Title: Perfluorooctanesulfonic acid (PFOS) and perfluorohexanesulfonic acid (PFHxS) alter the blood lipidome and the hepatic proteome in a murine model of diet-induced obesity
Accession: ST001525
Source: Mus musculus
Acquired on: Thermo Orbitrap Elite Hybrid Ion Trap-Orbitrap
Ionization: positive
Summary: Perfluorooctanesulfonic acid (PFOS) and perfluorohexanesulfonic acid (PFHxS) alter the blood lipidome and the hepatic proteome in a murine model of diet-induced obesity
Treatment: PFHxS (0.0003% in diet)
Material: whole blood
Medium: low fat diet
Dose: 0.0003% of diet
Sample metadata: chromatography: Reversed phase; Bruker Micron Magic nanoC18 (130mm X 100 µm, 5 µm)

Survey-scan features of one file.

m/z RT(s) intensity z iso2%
430.888 2278 3.1e3 - -
452.869 2278 2.3e3 - -
577.517 2278 1.9e3 - -
609.396 2278 9.7e2 - -
835.501 2278 9.3e2 - -
432.885 2280 2.4e3 - -
454.866 2280 1.7e3 - -
630.191 2280 1.6e3 - -
355.485 2280 1.3e3 - -
353.344 2280 1.3e3 - -
367.300 2280 1.1e3 - -
831.555 2280 8.7e2 - -
469.136 2280 8.6e2 - -
367.245 2282 2.3e3 - -
401.341 2282 2.0e3 - -
629.193 2282 1.9e3 - -
395.363 2282 1.6e3 - -
703.212 2282 1.4e3 - -
355.349 2282 1.1e3 - -
355.450 2282 1.1e3 - -
354.796 2282 1.0e3 - -
354.713 2282 1.0e3 - -
635.147 2283 6.0e3 - -
809.586 2283 3.2e3 - -
360.066 2283 2.7e3 - -
807.571 2283 1.9e3 - -
355.464 2283 1.2e3 - -
409.273 2283 7.7e2 - -
363.250 2285 5.3e3 - -
436.161 2285 1.9e3 - -
397.310 2285 1.1e3 - -
457.099 2288 6.8e3 - -
383.026 2288 2.1e3 - -
431.298 2288 1.9e3 - -
475.038 2288 1.6e3 - -
454.172 2288 1.3e3 - -
355.512 2288 1.2e3 - -
355.415 2288 1.1e3 - -
594.157 2288 1.0e3 - -
778.229 2288 9.6e2 - -
387.272 2289 3.8e3 - -
565.086 2289 2.2e3 - -
402.988 2289 1.8e3 - -
808.567 2289 1.3e3 - -
454.292 2289 1.2e3 - -
391.152 2289 9.7e2 - -
819.210 2289 7.6e2 - -
763.592 2291 3.4e3 - -
575.502 2291 1.0e3 - -
364.253 2291 1.0e3 - -
389.305 2291 9.6e2 - -
529.137 2293 4.7e3 1 16
441.104 2293 1.9e3 - -
383.063 2293 1.5e3 - -
503.148 2293 1.4e3 - -
377.266 2293 1.3e3 - -
813.618 2293 1.1e3 - -
355.373 2293 1.1e3 - -
858.203 2293 8.8e2 - -
759.571 2294 7.8e3 - -
771.339 2294 5.6e3 1 -
702.940 2294 1.5e3 - -
415.222 2294 1.1e3 - -
397.117 2294 8.9e2 - -
355.478 2294 7.9e2 - -
397.042 2296 7.1e3 1 15
371.240 2296 2.0e3 - -
355.532 2296 1.4e3 - -
355.327 2296 1.2e3 - -
566.053 2296 1.0e3 - -
469.313 2296 9.0e2 - -
423.148 2296 8.7e2 - -
378.119 2297 3.8e3 - -
353.344 2297 1.6e3 - -
361.060 2297 1.5e3 - -
478.190 2297 1.2e3 - -
370.085 2297 1.1e3 - -
592.373 2297 7.5e2 - -
547.057 2300 3.1e3 - -
384.290 2300 1.5e3 - -
402.301 2300 1.5e3 - -
355.499 2300 1.4e3 - -
381.315 2300 1.3e3 - -
443.298 2300 1.0e3 - -
355.320 2300 9.9e2 - -
415.321 2300 9.5e2 - -
711.282 2303 7.8e3 - -
496.200 2303 7.3e3 1 14
628.193 2303 3.7e3 - -
702.212 2303 2.4e3 - -
680.425 2303 2.3e3 2 -
367.085 2303 1.9e3 - -
385.274 2303 1.5e3 - -
785.588 2303 1.5e3 - -
475.072 2303 1.3e3 - -
689.157 2303 1.3e3 - -
354.635 2303 1.2e3 - -
430.389 2303 9.2e2 - -
420.030 2303 8.6e2 - -
684.201 2305 5.9e3 - -
702.437 2305 2.5e3 - -
365.266 2305 2.1e3 - -
354.807 2305 2.1e3 - -
724.450 2305 2.0e3 2 -
409.293 2305 2.0e3 - -
402.020 2305 1.7e3 - -
369.352 2305 1.7e3 - -
518.182 2305 9.7e2 - -
462.213 2307 7.3e3 1 -
490.089 2307 4.5e3 - -
658.412 2307 1.6e3 - -
636.399 2307 1.4e3 2 -
491.085 2307 1.3e3 - -
354.752 2307 1.0e3 - -
355.399 2307 9.9e2 - -
401.288 2310 8.2e3 1 -
549.073 2310 2.0e3 - -
489.339 2310 1.3e3 - -
386.305 2310 1.2e3 - -
369.336 2310 1.1e3 - -
1072.306 2310 9.3e2 - -
744.589 2310 8.5e2 - -
451.230 2312 8.2e3 - -
357.260 2312 7.2e3 1 -
746.464 2312 1.4e3 2 -
383.099 2312 1.0e3 - -
637.126 2317 3.9e3 - -
382.101 2317 1.6e3 - -
614.386 2317 1.2e3 - -
658.914 2317 1.1e3 - -
354.737 2317 9.8e2 - -
391.152 2320 3.2e3 - -
639.087 2320 2.4e3 - -
501.086 2320 1.4e3 - -
517.101 2320 1.3e3 - -
533.042 2320 8.2e2 - -
465.127 2322 1.6e3 - -
453.104 2322 1.4e3 - -
441.068 2322 1.3e3 - -
355.483 2322 9.2e2 - -
754.616 2322 8.4e2 - -
455.350 2322 7.7e2 - -
489.106 2324 8.6e3 1 -
463.130 2324 7.4e3 - -
549.056 2324 1.2e3 - -
636.147 2325 2.4e3 - -
605.422 2325 1.0e3 - -
397.295 2325 7.6e2 - -
790.557 2328 3.0e3 - -
561.396 2328 1.7e3 - -
640.087 2328 1.2e3 - -
931.223 2328 8.7e2 - -
606.136 2328 7.4e2 - -
638.308 2328 7.1e2 - -
623.092 2329 7.5e2 - -
441.238 2330 7.9e2 - -
354.595 2330 7.2e2 - -
473.076 2333 7.0e3 1 -
381.261 2333 1.5e3 - -
710.166 2333 1.2e3 - -
873.200 2333 1.0e3 - -
1150.323 2333 9.4e2 - -
362.238 2333 9.3e2 - -
474.348 2333 8.3e2 - -
609.396 2333 8.2e2 - -
369.279 2333 7.3e2 - -
424.264 2334 1.8e3 - -
470.087 2334 1.6e3 - -
502.292 2334 1.4e3 - -
704.211 2334 1.2e3 - -
480.157 2334 1.0e3 - -
499.146 2334 1.0e3 - -
544.338 2334 9.7e2 - -
430.222 2336 5.3e3 1 -
929.224 2336 1.4e3 - -
566.087 2336 1.0e3 - -
925.269 2336 9.7e2 1 -
980.276 2336 9.2e2 - -
608.115 2336 9.0e2 - -
354.743 2336 8.7e2 - -
548.095 2336 7.8e2 - -
1077.261 2336 7.5e2 - -
361.031 2338 1.3e3 - -
354.646 2338 1.2e3 - -
687.199 2338 1.1e3 - -
1263.323 2338 8.9e2 - -
1074.305 2338 8.2e2 - -
620.098 2338 7.7e2 - -
355.398 2338 7.1e2 - -
397.042 2340 5.1e3 - -
429.319 2340 4.2e3 - -
385.293 2340 4.0e3 - -
473.344 2340 2.9e3 - -
413.058 2340 2.4e3 - -
491.085 2340 1.6e3 - -
480.308 2340 1.3e3 - -
448.099 2340 9.1e2 - -
517.370 2342 2.1e3 - -
511.338 2342 1.4e3 - -
355.437 2342 9.3e2 - -
814.557 2342 8.1e2 - -
354.652 2342 7.9e2 - -
764.521 2343 1.0e3 - -
774.599 2343 8.4e2 - -
455.119 2345 8.0e3 1 16
380.135 2345 5.6e3 - -
564.089 2345 4.5e3 - -
789.619 2345 4.3e3 - -
791.561 2345 1.4e3 - -
411.287 2345 1.4e3 - -
397.117 2345 1.2e3 - -
430.322 2345 1.2e3 - -
523.113 2345 1.0e3 - -
386.296 2345 9.6e2 - -
399.251 2349 8.0e3 - -
425.288 2349 3.6e3 - -
599.114 2349 3.5e3 - -
429.298 2349 1.6e3 - -
515.086 2349 1.2e3 - -
539.369 2349 1.1e3 - -
355.523 2349 1.0e3 - -
354.730 2349 9.6e2 - -
354.830 2349 9.2e2 - -
365.135 2352 6.0e3 - -
494.324 2352 3.1e3 - -
713.443 2352 2.1e3 - -
395.099 2352 1.9e3 - -
533.364 2352 1.8e3 - -
369.125 2352 1.4e3 - -
690.469 2352 1.2e3 - -
469.136 2352 1.2e3 - -
355.445 2352 9.3e2 - -
495.344 2352 8.3e2 - -
625.390 2354 6.5e3 1 -
669.416 2354 5.0e3 - -
708.168 2354 3.7e3 - -
419.995 2354 3.6e3 - -
766.155 2354 3.5e3 - -
489.339 2354 3.1e3 - -
607.114 2354 1.9e3 - -
355.337 2354 1.1e3 - -
354.543 2354 8.9e2 - -
638.307 2354 8.8e2 - -
406.350 2354 8.6e2 - -
709.147 2357 7.2e3 1 37
445.313 2357 5.9e3 - -
476.313 2357 3.4e3 1 -
446.218 2357 1.0e3 - -
926.268 2357 9.7e2 - -
507.065 2357 8.5e2 - -
576.413 2357 8.4e2 - -
468.145 2360 7.1e3 1 -
491.034 2360 1.9e3 - -
354.807 2360 1.6e3 - -
383.128 2360 1.5e3 - -
783.185 2360 1.5e3 - -
405.961 2360 1.4e3 - -
386.970 2360 9.2e2 - -
355.429 2364 1.1e3 - -
741.193 2368 7.9e3 1 44
531.385 2368 2.4e3 1 -
396.068 2368 2.4e3 - -
727.142 2368 1.2e3 - -
399.309 2372 6.7e3 1 -
443.334 2372 5.7e3 1 -
487.360 2372 3.5e3 - -
463.948 2372 1.4e3 - -
712.145 2372 1.2e3 - -
458.971 2372 1.0e3 - -
354.779 2372 8.9e2 - -
536.966 2374 2.5e3 1 -
709.166 2374 2.4e3 - -
355.532 2374 1.6e3 - -
619.437 2374 1.5e3 - -
455.065 2374 1.3e3 - -
354.712 2374 1.2e3 - -
469.329 2374 1.2e3 - -
689.157 2374 9.1e2 - -
575.375 2374 8.0e2 - -
788.616 2376 8.4e3 - -
551.327 2376 5.4e3 - -
812.615 2376 2.0e3 - -
364.261 2376 1.9e3 - -
814.631 2376 1.6e3 - -
606.136 2376 1.4e3 - -
790.621 2376 1.4e3 - -
473.057 2376 1.2e3 - -
858.204 2376 1.1e3 - -
367.070 2376 1.1e3 - -
369.336 2376 1.0e3 - -
353.344 2377 1.9e3 - -
483.151 2377 1.4e3 - -
925.269 2377 1.3e3 - -
770.604 2377 1.3e3 - -
513.354 2377 1.2e3 - -
355.474 2377 1.2e3 - -
355.362 2377 1.1e3 - -
605.422 2377 1.1e3 - -
397.311 2377 1.0e3 - -
573.164 2377 9.9e2 - -
382.283 2377 9.5e2 - -
397.079 2379 9.2e3 1 18
707.167 2379 6.1e3 - -
404.979 2379 3.1e3 - -
781.186 2379 2.9e3 1 -
497.272 2379 2.4e3 - -
355.333 2379 1.3e3 - -
566.052 2379 1.3e3 - -
493.013 2379 6.7e2 - -
364.082 2381 6.8e3 1 -
531.117 2381 5.4e3 1 24
461.951 2381 4.7e3 - -
638.126 2381 1.9e3 - -
520.339 2381 1.7e3 - -
383.063 2381 1.4e3 - -
683.006 2381 1.3e3 - -
424.991 2381 1.3e3 - -
853.249 2381 1.0e3 - -
355.340 2381 1.0e3 - -
355.410 2381 9.2e2 - -
423.311 2381 8.6e2 - -
431.069 2382 4.7e3 - -
685.201 2382 3.2e3 - -
713.106 2382 1.5e3 - -
355.532 2382 1.1e3 - -
783.166 2382 1.1e3 - -
808.567 2382 1.1e3 - -
931.223 2382 8.7e2 - -
637.107 2384 4.6e3 1 30
547.093 2384 2.9e3 - -
605.135 2384 2.7e3 - -
619.096 2384 2.0e3 - -
502.328 2384 1.9e3 - -
579.291 2384 1.8e3 - -
711.126 2384 1.4e3 - -
494.184 2384 1.3e3 - -
354.665 2384 1.2e3 - -
355.504 2384 1.1e3 - -
425.110 2384 1.1e3 - -
597.133 2384 1.0e3 - -
355.463 2384 1.0e3 - -
370.085 2384 1.0e3 - -
636.129 2387 6.4e3 - -
685.434 2387 4.7e3 - -
608.987 2387 3.0e3 - -
565.052 2387 2.3e3 - -
668.175 2387 2.0e3 - -
433.065 2387 1.3e3 - -
530.139 2387 1.3e3 - -
413.267 2387 1.2e3 - -
681.134 2387 1.0e3 - -
354.612 2387 1.0e3 - -
704.210 2387 1.0e3 - -
537.148 2387 9.4e2 - -
816.573 2387 8.8e2 - -
855.205 2390 4.1e3 - -
762.197 2390 2.9e3 1 -
767.152 2390 2.5e3 - -
776.231 2390 2.0e3 1 53
466.129 2390 1.7e3 - -
621.076 2390 1.4e3 - -
468.102 2390 1.3e3 - -
501.107 2390 1.2e3 - -
355.493 2390 1.1e3 - -
631.352 2390 1.0e3 - -
640.071 2390 8.4e2 - -
608.392 2392 2.8e3 1 -
402.020 2392 1.8e3 - -
879.527 2392 1.5e3 - -
354.794 2392 1.0e3 - -
369.124 2392 1.0e3 - -
515.122 2392 9.2e2 - -
684.007 2392 8.5e2 - -
354.655 2392 7.5e2 - -
550.022 2396 7.7e3 - -
765.155 2396 5.4e3 - -
400.343 2396 4.2e3 1 -
791.475 2396 3.2e3 - -
353.344 2396 2.3e3 - -
835.501 2396 2.0e3 - -
377.266 2396 1.1e3 - -
623.091 2396 1.1e3 - -
488.363 2396 9.7e2 - -
591.120 2396 8.2e2 - -
651.143 2399 4.6e3 - -
426.358 2399 4.3e3 1 -
747.449 2399 3.5e3 - -
703.422 2399 3.4e3 - -
535.969 2399 3.4e3 - -
402.358 2399 2.8e3 - -
575.411 2399 1.8e3 - -
381.315 2399 1.8e3 - -
725.467 2399 1.6e3 - -
419.038 2399 1.5e3 - -
769.493 2399 1.4e3 - -
1008.240 2399 1.3e3 - -
768.153 2399 1.2e3 - -
355.449 2399 1.2e3 - -
371.277 2399 1.1e3 - -
1078.262 2399 1.0e3 - -
